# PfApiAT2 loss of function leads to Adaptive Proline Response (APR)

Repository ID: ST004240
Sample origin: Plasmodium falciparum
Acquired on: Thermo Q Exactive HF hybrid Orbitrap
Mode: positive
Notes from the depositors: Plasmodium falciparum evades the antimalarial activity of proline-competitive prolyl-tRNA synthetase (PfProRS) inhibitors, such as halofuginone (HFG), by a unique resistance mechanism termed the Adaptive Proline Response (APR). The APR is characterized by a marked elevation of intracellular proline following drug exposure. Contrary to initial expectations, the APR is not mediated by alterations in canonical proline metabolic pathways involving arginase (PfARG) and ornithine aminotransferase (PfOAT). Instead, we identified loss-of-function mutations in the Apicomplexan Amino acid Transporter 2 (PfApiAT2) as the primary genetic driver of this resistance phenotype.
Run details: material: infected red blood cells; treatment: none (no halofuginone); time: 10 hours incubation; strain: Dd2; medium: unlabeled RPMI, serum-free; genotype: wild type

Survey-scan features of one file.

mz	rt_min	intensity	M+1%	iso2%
212.074	0.38	1.5e6	9	11
236.071	0.38	6.4e5	10	-
284.330	0.38	5.9e5	23	-
210.058	0.38	4.7e5	8	-
82.945	0.38	3.0e5	-	-
170.026	0.38	2.9e5	-	-
520.508	0.38	2.2e5	40	-
196.169	0.38	1.6e6	16	-
163.133	0.38	1.5e6	-	-
118.065	0.38	1.3e6	8	-
75.100	0.38	1.3e6	-	-
104.107	0.38	6.6e5	6	-
100.112	0.38	4.5e5	9	-
114.092	0.38	3.0e5	-	-
101.071	0.38	2.9e5	-	-
107.070	0.38	2.8e5	-	-
194.154	0.38	2.5e5	16	-
90.977	0.39	3.1e5	-	-
104.107	0.46	4.0e5	-	-
144.982	0.47	3.4e5	-	-
114.092	0.48	3.0e5	-	-
296.045	0.52	1.0e6	-	-
114.092	0.52	3.7e5	-	-
123.081	0.52	2.4e5	-	-
114.092	0.55	3.1e5	-	-
100.076	0.58	2.8e5	12	-
123.081	0.59	2.5e5	-	-
163.133	0.60	1.1e6	-	-
130.159	0.62	7.1e5	-	-
100.076	0.63	3.2e5	-	-
107.070	0.69	2.6e5	-	-
163.133	0.74	1.2e6	-	-
100.076	0.78	3.6e5	-	-
163.133	0.79	1.2e6	-	-
100.076	0.89	3.9e5	-	-
163.133	0.92	1.2e6	-	-
100.076	0.93	4.0e5	-	-
100.076	0.95	3.6e5	-	-
130.159	0.97	6.4e5	-	-
265.003	0.97	3.8e5	-	-
272.969	0.97	3.6e5	-	-
250.987	0.98	1.0e6	-	-
163.133	0.99	1.2e6	-	-
195.088	1.01	2.2e5	-	-
144.982	1.01	2.8e5	-	-
100.076	1.03	4.0e5	-	-
223.988	1.03	3.4e5	-	-
100.076	1.06	3.8e5	-	-
163.133	1.10	1.2e6	-	-
100.076	1.12	4.0e5	-	-
74.096	1.14	2.3e6	-	-
100.076	1.14	4.1e5	-	-
215.978	1.15	8.4e5	8	9
237.960	1.16	2.2e5	-	-
355.063	1.18	1.9e6	20	4
369.351	1.19	2.7e5	29	-
100.076	1.21	4.0e5	-	-
107.070	1.22	2.5e5	-	-
185.114	1.22	2.9e5	-	-
100.076	1.24	4.4e5	-	-
158.154	1.24	3.7e5	-	-
364.341	1.25	3.0e5	-	-
336.309	1.26	2.2e5	-	-
230.140	1.28	5.2e5	-	-
100.076	1.29	4.7e5	-	-
296.045	1.30	3.6e5	-	-
163.133	1.31	1.2e6	-	-
146.081	1.31	3.0e5	-	-
166.097	1.31	2.2e5	-	-
100.076	1.34	4.3e5	-	-
164.092	1.34	3.3e5	-	-
114.092	1.37	3.8e5	-	-
265.003	1.38	6.6e5	-	-
100.076	1.38	4.2e5	-	-
100.076	1.41	3.9e5	-	-
123.081	1.42	4.3e5	7	-
272.969	1.42	2.8e5	-	-
250.987	1.45	1.6e6	3	-
114.092	1.46	3.5e5	-	-
424.363	1.47	2.2e5	24	-
114.092	1.48	3.3e5	-	-
130.159	1.49	5.0e5	-	-
144.982	1.57	3.0e5	-	-
97.197	1.57	2.1e5	-	-
74.096	1.57	7.9e5	-	-
97.421	1.57	2.8e5	-	-
766.653	1.60	2.8e5	56	-
680.580	1.60	2.4e5	51	-
758.219	1.61	2.9e5	77	-
684.201	1.62	2.7e5	-	-
645.543	1.62	1.1e6	52	-
667.527	1.62	5.5e5	47	-
669.543	1.62	4.6e5	-	-
691.526	1.62	2.9e5	47	-
708.554	1.62	2.8e5	65	-
654.565	1.62	2.6e5	60	-
610.183	1.63	4.7e5	-	-
708.510	1.63	4.6e5	52	17
648.555	1.63	3.1e5	41	-
671.560	1.63	2.8e5	63	-
666.601	1.63	2.7e5	44	-
73.714	1.63	2.5e5	-	-
693.541	1.63	2.4e5	37	-
607.390	1.63	2.2e5	54	-
684.554	1.63	2.0e6	46	-
664.585	1.63	1.3e6	41	-
665.509	1.63	8.4e5	43	-
622.544	1.63	3.7e5	-	-
359.257	1.63	2.6e5	-	-
650.570	1.63	2.3e5	43	-
73.618	1.63	2.3e5	-	-
643.527	1.64	2.3e6	46	-
601.518	1.64	9.4e5	44	-
626.570	1.64	4.6e5	56	12
674.569	1.64	2.6e5	41	-
625.518	1.64	2.5e5	-	-
623.561	1.64	2.4e5	-	-
652.586	1.64	2.3e5	37	-
603.534	1.64	1.9e6	49	-
617.512	1.64	1.9e6	45	-
577.518	1.64	1.9e6	44	-
680.478	1.64	1.6e6	59	15
605.550	1.64	1.0e6	40	-
619.529	1.64	9.7e5	48	-
73.716	1.64	7.5e5	-	-
682.538	1.64	7.2e5	56	-
70.951	1.64	6.5e5	-	-
361.273	1.64	6.4e5	28	-
73.394	1.64	5.3e5	-	-
70.727	1.64	5.1e5	-	-
616.499	1.64	4.4e5	-	-
363.288	1.64	3.5e5	28	-
387.288	1.64	3.4e5	32	-
73.827	1.64	3.2e5	-	-
335.257	1.64	3.2e5	-	-
327.289	1.64	2.9e5	22	-
576.506	1.64	2.9e5	-	-
285.221	1.64	2.6e5	-	-
73.170	1.64	2.4e5	-	-
71.063	1.64	2.3e5	-	-
670.545	1.64	2.3e5	-	-
73.505	1.64	2.3e5	-	-
641.511	1.65	1.5e6	41	-
621.545	1.65	7.4e5	-	-
595.529	1.65	6.2e5	43	-
624.555	1.65	5.3e5	38	-
536.165	1.65	4.9e5	49	-
70.503	1.65	4.3e5	-	-
263.236	1.65	3.8e5	-	-
680.521	1.65	2.5e5	-	-
585.528	1.65	2.5e5	-	-
627.535	1.65	2.3e5	-	-
582.508	1.65	2.6e5	46	-
496.421	1.65	2.2e5	-	-
608.524	1.66	1.4e6	41	-
656.524	1.66	1.3e6	47	-
615.496	1.66	1.0e6	-	-
639.496	1.66	8.5e5	-	-
575.502	1.66	5.5e5	-	-
598.540	1.66	3.9e5	-	-
591.498	1.66	3.6e5	-	-
606.509	1.66	3.2e5	52	-
613.480	1.66	2.9e5	42	-
599.503	1.66	2.8e5	-	-
584.524	1.66	6.1e5	-	-
630.509	1.66	2.4e5	-	-
614.440	1.67	7.2e5	37	-
70.810	1.67	6.7e5	-	-
72.702	1.67	5.3e5	-	-
642.473	1.67	2.7e5	51	-
70.922	1.67	2.2e5	-	-
468.389	1.67	5.6e5	35	-
594.525	1.67	3.4e5	-	-
447.347	1.67	2.4e5	39	-
70.809	1.67	2.4e5	-	-
682.361	1.68	3.6e5	39	-
634.648	1.68	2.5e5	51	-
473.344	1.68	2.1e5	-	-
462.324	1.69	4.6e5	-	-
545.350	1.69	4.3e5	-	-
463.331	1.69	1.9e6	34	7
420.276	1.69	3.4e5	-	-
546.346	1.69	2.8e5	35	44
560.385	1.70	5.1e5	34	-
371.101	1.70	3.2e5	-	-
263.046	1.70	2.8e5	-	-
518.338	1.70	2.2e5	40	-
126.079	1.70	2.2e5	-	-
431.234	1.71	1.4e6	27	-
525.253	1.71	2.2e5	-	-
377.228	1.71	7.6e5	31	-
371.315	1.71	2.9e5	-	-
409.200	1.71	2.5e5	-	-
329.210	1.71	2.3e5	-	-
421.284	1.72	2.1e6	33	7
419.315	1.72	6.2e5	-	-
474.313	1.72	4.0e5	39	-
420.332	1.72	3.1e5	-	-
659.286	1.72	2.4e5	43	-
403.232	1.72	6.8e5	29	-
379.237	1.72	6.2e5	29	-
393.205	1.72	4.1e5	28	-
329.159	1.72	3.1e5	-	-
526.461	1.73	5.5e5	42	-
546.437	1.73	3.3e5	-	-
413.265	1.73	2.8e5	-	-
199.133	1.73	2.3e5	-	-
172.115	1.73	2.1e6	11	6
458.399	1.73	1.1e6	31	-
544.421	1.73	4.1e5	38	-
431.351	1.73	2.6e5	-	-
502.410	1.74	1.5e6	-	-
463.378	1.74	1.2e6	34	-
530.442	1.74	7.5e5	37	-
423.361	1.74	4.0e5	-	-
548.322	1.74	3.8e5	40	-
361.221	1.74	3.7e5	-	-
502.317	1.74	3.5e5	-	-
390.336	1.74	1.3e6	30	-
313.143	1.74	9.5e5	21	-
279.159	1.74	8.8e5	17	-
205.086	1.74	8.0e5	14	-
484.254	1.74	6.0e5	37	-
518.405	1.74	5.9e5	36	-
337.143	1.74	5.8e5	18	18
441.372	1.74	4.1e5	33	-
475.297	1.74	4.1e5	48	-
245.138	1.74	4.0e5	-	-
438.321	1.74	3.5e5	-	-
345.256	1.74	2.9e5	-	-
164.092	1.74	2.7e5	-	-
251.046	1.74	2.5e5	-	-
526.410	1.74	2.2e5	-	-
231.210	1.74	2.2e5	-	-
528.425	1.74	1.1e6	36	-
365.222	1.74	7.9e5	-	-
91.054	1.74	2.5e5	-	-
299.257	1.75	1.5e6	20	-
355.299	1.75	6.4e5	30	-
321.241	1.75	6.2e5	24	-
281.247	1.75	3.4e5	-	-
353.268	1.75	3.4e5	-	-
523.360	1.75	3.2e5	-	-
516.426	1.75	2.9e5	-	-
604.405	1.75	2.3e5	-	-
221.096	1.75	2.2e5	-	-
163.075	1.75	1.7e6	12	-
116.053	1.75	1.1e6	-	-
363.213	1.75	5.1e5	25	-
335.219	1.75	3.9e5	-	-
343.153	1.75	3.7e5	-	-
225.148	1.76	1.8e6	15	-
277.216	1.76	4.5e5	21	-
321.166	1.76	4.2e5	-	-
322.273	1.76	4.2e5	22	-
370.294	1.76	2.6e5	-	-
171.138	1.76	2.6e5	-	-
289.216	1.76	1.5e6	23	-
279.231	1.76	8.2e5	21	-
339.252	1.76	6.4e5	21	-
297.242	1.76	5.7e5	21	-
373.309	1.76	4.8e5	-	-
370.258	1.76	2.8e5	-	-
179.143	1.76	2.2e5	-	-
313.237	1.77	1.7e6	-	-
531.407	1.77	1.3e6	31	-
330.263	1.77	1.1e6	18	-
287.236	1.77	5.4e5	-	-
503.413	1.77	4.8e5	-	-
149.059	1.77	4.3e5	-	-
271.226	1.77	3.7e5	-	-
347.219	1.77	1.7e6	21	-
295.226	1.77	1.5e6	20	-
229.143	1.77	7.0e5	14	-
243.159	1.77	2.7e5	-	-
323.175	1.77	2.5e5	-	-
476.357	1.77	2.5e5	-	-
358.201	1.78	4.6e5	-	-
493.388	1.78	4.4e5	31	-
495.404	1.78	3.0e5	-	-
269.226	1.78	2.2e5	-	-
441.320	1.78	2.2e5	-	-
293.211	1.78	2.1e5	-	-
467.372	1.78	5.5e5	-	-
488.394	1.78	3.7e5	-	-
314.240	1.78	3.4e5	-	-
553.390	1.78	2.5e5	-	-
481.313	1.78	2.2e5	-	-
269.247	1.78	2.1e5	-	-
507.365	1.78	6.2e5	30	-
431.094	1.78	5.3e5	29	-
305.247	1.78	4.3e5	-	-
598.540	1.78	3.2e5	-	-
533.381	1.78	3.1e5	-	-
562.337	1.78	3.1e5	34	-
596.321	1.78	2.9e5	44	-
535.397	1.78	2.7e5	-	-
285.242	1.79	5.6e5	20	-
338.276	1.79	3.7e5	-	-
474.378	1.79	2.8e5	-	-
586.541	1.79	2.6e5	-	-
427.305	1.79	2.5e5	-	-
610.539	1.79	2.4e6	-	-
341.304	1.79	2.4e6	23	-
340.292	1.79	2.2e6	8	-
367.335	1.79	1.4e6	29	39
314.276	1.79	1.2e6	-	-
133.065	1.79	6.0e5	-	-
319.153	1.79	5.3e5	27	-
105.070	1.79	3.6e5	-	-
439.341	1.79	2.4e5	-	-
122.081	1.79	2.2e5	-	-
584.524	1.80	7.4e5	40	-
594.160	1.80	5.7e5	36	-
365.320	1.80	2.6e5	-	-
229.195	1.80	2.3e5	-	-
596.532	1.80	2.2e5	-	-
617.511	1.80	1.9e6	45	-
337.273	1.80	1.4e6	-	-
397.382	1.80	1.4e6	29	-
449.309	1.80	1.3e6	20	-
605.550	1.80	7.2e5	47	-
644.530	1.80	6.6e5	-	-
569.316	1.80	4.5e5	40	-
149.132	1.80	4.1e5	-	-
587.297	1.80	3.9e5	55	-
664.586	1.80	3.8e5	-	-
445.367	1.80	3.7e5	-	-
626.570	1.80	3.6e5	-	-
381.351	1.80	3.1e5	-	-
81.070	1.80	3.0e5	-	-
70.951	1.80	2.3e5	-	-
577.518	1.81	2.1e6	40	9
223.988	1.81	1.9e6	-	-
431.279	1.81	1.9e6	27	-
641.590	1.81	1.2e6	27	-
265.003	1.81	1.2e6	-	-
603.534	1.81	1.0e6	49	-
161.132	1.81	9.5e5	12	-
645.542	1.81	8.4e5	50	-
200.972	1.81	7.5e5	-	-
395.366	1.81	7.4e5	31	-
383.366	1.81	7.2e5	32	-
243.210	1.81	6.8e5	20	-
582.342	1.81	6.6e5	50	-
375.216	1.81	6.3e5	22	-
147.117	1.81	6.0e5	-	-
175.148	1.81	5.6e5	-	-
575.502	1.81	4.7e5	-	-
619.529	1.81	4.6e5	-	-
601.519	1.81	4.1e5	-	-
203.179	1.81	4.0e5	-	-
311.257	1.81	4.0e5	-	-
621.544	1.81	4.0e5	55	-
189.164	1.81	4.0e5	-	-
257.226	1.81	3.3e5	-	-
135.080	1.81	3.0e5	-	-
92.336	1.81	2.8e5	-	-
205.195	1.81	2.8e5	-	-
219.210	1.81	2.8e5	-	-
233.226	1.81	2.7e5	-	-
217.195	1.81	2.6e5	-	-
191.106	1.81	2.3e5	-	-
549.487	1.81	2.3e5	-	-
224.988	1.81	2.2e5	-	-
611.543	1.81	1.0e6	-	-
595.529	1.81	5.7e5	-	-
135.117	1.81	5.5e5	-	-
272.969	1.81	4.6e5	-	-
616.175	1.81	3.9e5	-	-
502.243	1.81	3.4e5	30	-
259.242	1.81	2.4e5	-	-
163.148	1.81	2.4e5	-	-
376.259	1.82	1.9e6	24	-
421.317	1.82	1.4e6	21	-
399.325	1.82	1.0e6	31	-
398.241	1.82	8.7e5	-	-
463.205	1.82	6.4e5	-	-
182.962	1.82	5.6e5	-	-
660.483	1.82	5.4e5	46	-
661.155	1.82	4.9e5	36	-
617.179	1.82	2.7e5	-	-
291.101	1.82	5.2e5	-	-
625.318	1.82	3.4e5	48	-
637.407	1.82	2.2e5	-	-
632.451	1.83	1.3e6	39	11
545.350	1.83	4.0e5	-	-
620.363	1.83	3.4e5	-	-
338.341	1.83	3.0e5	-	-
409.331	1.83	2.9e5	-	-
462.202	1.83	2.4e6	-	-
417.336	1.83	1.1e6	27	-
457.329	1.83	4.1e5	34	-
418.222	1.83	4.1e5	35	-
387.325	1.83	4.1e5	30	-
277.128	1.84	1.4e6	15	-
157.049	1.84	5.5e5	-	-
676.658	1.84	2.9e5	51	-
203.091	1.84	9.8e5	-	-
522.239	1.84	7.5e5	20	-
